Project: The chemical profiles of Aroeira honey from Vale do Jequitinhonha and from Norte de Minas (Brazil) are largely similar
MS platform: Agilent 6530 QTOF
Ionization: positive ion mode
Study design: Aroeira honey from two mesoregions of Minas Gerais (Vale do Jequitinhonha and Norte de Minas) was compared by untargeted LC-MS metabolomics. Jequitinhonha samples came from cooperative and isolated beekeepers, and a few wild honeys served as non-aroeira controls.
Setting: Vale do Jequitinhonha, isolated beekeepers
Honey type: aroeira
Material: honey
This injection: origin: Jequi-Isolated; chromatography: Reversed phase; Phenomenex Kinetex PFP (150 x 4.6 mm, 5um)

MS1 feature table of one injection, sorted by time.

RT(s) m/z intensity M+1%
340 339.155 1.1e3 -
340 170.996 1.1e3 -
340 104.011 9.3e2 -
341 232.154 2.9e3 -
341 175.920 1.0e3 -
341 223.098 9.6e2 -
341 229.058 1.8e3 -
341 365.106 1.5e3 -
342 240.943 2.8e3 -
342 320.114 2.0e3 -
342 167.033 1.4e3 -
342 136.062 9.2e2 -
342 338.344 9.0e2 -
343 249.087 1.1e3 -
343 203.082 1.0e3 -
343 130.065 1.5e3 -
343 175.085 1.4e3 -
343 232.079 1.2e3 -
343 209.094 1.0e3 -
343 190.124 9.0e2 -
344 134.943 1.0e3 -
344 150.112 8.9e2 -
344 231.077 3.1e3 -
344 234.150 1.3e3 -
344 158.059 9.0e2 -
344 157.078 9.0e2 -
345 121.029 2.1e3 -
345 279.160 1.8e3 -
345 351.119 9.9e2 -
345 138.057 9.3e2 -
345 273.182 9.1e2 -
346 135.044 1.5e3 -
346 149.060 1.4e3 -
346 175.920 9.8e2 -
347 110.009 2.0e3 -
347 106.973 1.1e3 -
348 128.951 3.0e3 -
348 419.316 1.0e3 -
348 175.057 9.5e2 -
348 193.930 9.4e2 -
348 152.981 1.8e3 -
349 161.060 1.5e3 -
349 250.087 1.2e3 -
350 299.116 3.1e3 23
350 241.107 1.3e3 -
350 272.105 1.1e3 -
351 219.047 1.3e3 -
351 290.114 2.4e3 -
351 112.956 1.6e3 -
351 122.054 1.5e3 -
351 441.802 1.3e3 -
351 120.081 1.1e3 -
351 102.946 9.4e2 -
353 170.999 1.1e3 -
353 114.065 1.1e3 -
353 207.033 9.2e2 -
354 315.157 1.4e3 -
354 149.060 1.5e3 -
354 116.932 1.4e3 -
355 322.130 1.9e3 25
355 399.143 1.2e3 -
355 255.272 9.6e2 -
355 141.963 9.5e2 -
355 543.181 3.1e3 26
355 339.157 1.8e3 -
355 141.959 1.4e3 -
355 216.978 1.1e3 -
355 263.096 1.1e3 -
355 303.146 9.1e2 -
356 383.146 2.3e3 -
356 246.087 1.2e3 -
356 234.149 1.1e3 -
356 106.040 9.1e2 -
356 241.944 2.2e3 -
356 180.040 1.6e3 -
356 130.065 1.4e3 -
357 132.043 1.7e3 -
357 365.107 1.6e3 -
357 160.111 1.1e3 -
357 382.148 1.3e3 -
357 136.077 1.1e3 -
357 104.010 1.1e3 -
357 353.172 9.6e2 -
358 351.119 1.0e3 -
358 255.126 9.0e2 -
358 111.045 8.9e2 -
359 265.024 1.3e3 -
361 109.029 1.2e3 -
361 234.152 1.3e3 -
361 130.028 1.1e3 -
361 108.914 9.7e2 -
362 106.973 9.0e2 -
362 141.002 1.2e3 -
362 195.120 9.9e2 -
362 235.165 8.9e2 -
363 122.968 1.6e3 -
363 109.944 1.0e3 -
363 216.124 1.0e3 -
364 161.061 1.4e3 -
364 194.118 2.9e3 -
364 134.892 1.2e3 -
365 381.145 3.5e3 -
365 134.942 1.1e3 -
365 441.799 1.0e3 -
365 183.114 9.7e2 -
365 245.077 9.3e2 -
365 414.271 1.6e3 -
365 511.192 1.2e3 -
365 243.943 1.2e3 -
366 110.072 1.4e3 -
366 161.059 1.4e3 -
366 104.958 9.3e2 -
367 308.114 1.6e3 -
367 127.073 1.4e3 -
367 104.050 1.0e3 -
367 353.300 9.5e2 -
368 154.976 1.2e3 -
368 265.022 1.3e3 -
369 180.102 2.9e3 -
369 138.964 1.8e3 -
369 116.929 1.3e3 -
369 152.979 1.3e3 -
369 126.967 1.1e3 -
369 179.070 1.1e3 -
369 144.100 9.3e2 -
370 136.062 1.6e3 -
370 490.193 2.8e3 25
370 121.030 2.6e3 -
370 441.803 1.4e3 -
370 109.102 1.1e3 -
370 273.183 9.2e2 -
371 107.070 9.5e2 -
371 309.121 8.9e2 -
371 365.133 1.8e3 -
372 141.957 1.2e3 -
372 104.009 9.7e2 -
372 243.941 9.4e2 -
372 491.192 9.4e2 -
372 188.083 1.1e3 -
372 126.949 9.7e2 -
373 297.240 1.6e3 -
373 254.993 9.9e2 -
373 279.160 1.3e3 -
373 219.050 9.0e2 -
374 365.105 1.5e3 -
374 351.121 2.7e3 -
374 220.098 2.0e3 -
374 174.991 1.1e3 -
374 250.091 9.9e2 -
375 246.112 3.3e3 -
375 135.044 1.7e3 -
375 174.090 1.1e3 -
375 303.144 1.1e3 -
375 312.135 2.5e3 -
375 244.097 1.6e3 -
375 274.108 1.6e3 -
375 141.002 1.3e3 -
375 107.050 1.3e3 -
375 245.081 1.1e3 -
376 248.149 1.6e3 -
376 234.149 1.3e3 -
376 208.096 1.1e3 -
376 193.929 1.0e3 -
376 143.071 1.6e3 -
377 132.081 3.4e3 -
377 232.096 1.6e3 -
377 243.941 1.1e3 -
377 207.032 8.8e2 -
377 131.071 1.4e3 -
377 116.931 1.4e3 -
377 124.962 9.9e2 -
377 115.055 9.4e2 -
377 254.997 9.0e2 -
378 136.071 1.3e3 -
378 201.126 9.7e2 -
378 445.795 9.0e2 -
378 501.159 1.6e3 -
378 323.123 1.5e3 -
378 236.132 1.0e3 -
379 167.034 1.3e3 -
379 320.115 1.2e3 -
379 107.070 1.1e3 -
379 150.113 8.9e2 -
379 279.161 1.4e3 -
380 329.175 1.3e3 -
380 219.048 1.2e3 -
380 255.267 9.5e2 -
381 255.124 1.5e3 -
381 152.981 1.5e3 -
381 339.158 1.3e3 -
381 129.104 1.1e3 -
381 234.152 1.0e3 -
381 100.957 1.9e3 -
381 161.060 1.4e3 -
381 162.131 1.3e3 -
381 134.942 1.0e3 -
383 175.919 9.2e2 -
384 140.956 1.8e3 -
384 102.947 8.9e2 -
385 158.060 1.1e3 -
